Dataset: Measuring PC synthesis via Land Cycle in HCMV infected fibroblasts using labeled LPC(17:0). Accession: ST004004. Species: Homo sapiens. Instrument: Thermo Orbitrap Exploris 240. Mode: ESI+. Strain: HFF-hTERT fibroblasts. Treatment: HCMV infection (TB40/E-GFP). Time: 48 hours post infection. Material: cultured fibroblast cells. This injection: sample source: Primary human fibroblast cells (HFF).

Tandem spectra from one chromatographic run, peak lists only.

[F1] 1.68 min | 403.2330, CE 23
202.0657   100 | 70.9215   57 | 205.0237   51 | 74.9510   48 | 88.9782   47 | 254.8084   46 |
70.0295   42

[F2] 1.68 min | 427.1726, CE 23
427.1732   100 | 177.8020   15 | 118.1117   15 | 400.7058   14 | 132.0958   14 | 157.9701   13 |
126.0740   12 | 294.0082   12

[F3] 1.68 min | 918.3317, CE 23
750.9874   100 | 820.4070   91 | 471.2005   88 | 431.0809   88 | 191.1077   84 | 363.6817   82 |
113.1336   80 | 327.1478   79 | 170.1674   77

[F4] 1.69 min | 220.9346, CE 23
90.9767   100 | 85.0283   28 | 73.9493   21 | 100.1066   20

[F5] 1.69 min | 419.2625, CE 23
394.9224   100 | 107.0777   83 | 69.0191   76 | 95.8803   70

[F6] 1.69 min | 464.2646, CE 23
334.1554   100 | 452.3944   99 | 267.7400   91 | 355.9411   90 | 427.5016   89

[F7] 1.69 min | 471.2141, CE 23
471.2133   100 | 74.9136   24 | 55.9868   23 | 281.8508   23

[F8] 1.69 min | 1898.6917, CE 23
472.3769   100 | 1077.5917   98 | 192.7149   90

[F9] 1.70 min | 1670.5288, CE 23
1553.1564   100 | 1545.9070   94 | 836.9499   85 | 215.9532   76 | 402.6684   75

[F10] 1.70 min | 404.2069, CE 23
355.3255   100 | 313.9302   91 | 377.9671   81 | 186.8976   73

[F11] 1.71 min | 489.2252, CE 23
489.2247   100 | 104.0137   9 | 438.9683   9 | 428.9880   8 | 456.3106   7 | 154.1482   7 |
100.8806   6 | 447.8913   6

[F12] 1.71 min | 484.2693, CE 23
484.2759   100 | 329.0632   32 | 69.9133   32 | 372.1931   31 | 249.8682   28

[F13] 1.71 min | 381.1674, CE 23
381.1670   100 | 312.8611   7 | 156.1247   6 | 167.8026   6 | 52.9116   6 | 71.9047   6

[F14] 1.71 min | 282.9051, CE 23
236.9051   100 | 88.1179   98 | 212.9160   96 | 144.0262   89 | 156.0261   83

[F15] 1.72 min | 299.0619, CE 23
299.0622   100 | 89.0232   70 | 138.8735   61 | 123.8939   57

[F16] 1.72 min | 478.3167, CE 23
203.2721   100 | 98.8127   98 | 292.6238   97 | 304.3737   93 | 301.3734   92 | 326.4144   90 |
340.4348   89 | 62.1121   86 | 84.3359   77

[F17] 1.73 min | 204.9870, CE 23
204.9869   100 | 56.0192   14 | 88.9783   14 | 91.8923   12

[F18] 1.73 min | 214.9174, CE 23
214.9180   100 | 186.9231   99 | 204.9330   70 | 186.2261   43 | 69.9235   37 | 164.9913   37 |
140.9048   36 | 182.9022   35 | 54.0382   34 | 213.0730   33

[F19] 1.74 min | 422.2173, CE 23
121.6837   100 | 54.5257   74 | 353.5587   74 | 177.3642   69 | 296.9204   67 | 54.0537   65 |
71.0756   64 | 52.6345   64

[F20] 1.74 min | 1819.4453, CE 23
991.5987   100 | 388.8629   78 | 461.2826   78 | 247.6176   77 | 1279.2313   77 | 228.9402   75 |
965.1318   74 | 405.7775   73 | 317.0473   72 | 190.1879   70 | 729.1739   70 | 871.3001   69

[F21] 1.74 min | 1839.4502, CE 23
241.6972   100 | 1623.6108   92 | 1289.7751   87 | 162.3797   85 | 856.6079   82 | 273.8248   81 |
240.7661   78 | 396.0341   76

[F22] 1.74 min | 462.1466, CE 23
202.0890   100 | 195.7967   60 | 79.9919   60 | 343.9733   56 | 87.0854   52 | 295.8352   51 |
233.0743   49 | 72.9894   47 | 50.0145   45

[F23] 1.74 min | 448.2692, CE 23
409.4001   100 | 207.2106   95 | 255.0899   90 | 184.9270   89 | 138.8433   85

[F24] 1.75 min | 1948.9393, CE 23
202.0888   100 | 458.0151   81 | 1445.4507   67 | 1539.3016   66 | 218.3842   65 | 690.7906   63 |
400.0054   62 | 202.8641   59 | 277.1519   58 | 497.6454   56

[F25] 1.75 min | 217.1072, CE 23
217.1062   100 | 155.0702   24 | 202.7618   21 | 133.0956   21 | 105.9694   21

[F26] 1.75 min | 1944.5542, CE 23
302.0274   100 | 351.7130   94 | 1288.9230   92 | 585.8375   91 | 1233.4485   87 | 484.3326   86 |
1327.3281   85 | 323.7395   83 | 273.8462   81 | 668.6331   79 | 351.6825   78 | 185.1972   76 |
188.0238   73

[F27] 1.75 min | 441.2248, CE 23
441.2248   100 | 209.0916   4 | 124.1339   4 | 93.9515   4 | 61.9874   4 | 167.0515   4 |
63.9885   3

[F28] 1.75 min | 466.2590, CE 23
62.9196   100 | 314.3034   96 | 304.9856   96 | 77.9305   95 | 103.0017   89 | 64.8881   88

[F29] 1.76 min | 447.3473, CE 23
202.0656   100 | 77.0146   76 | 142.1175   67 | 228.0609   67 | 149.1552   61 | 177.1873   60

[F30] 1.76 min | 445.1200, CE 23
359.0291   100 | 341.0106   57 | 249.8564   55 | 53.0510   54 | 117.1160   52
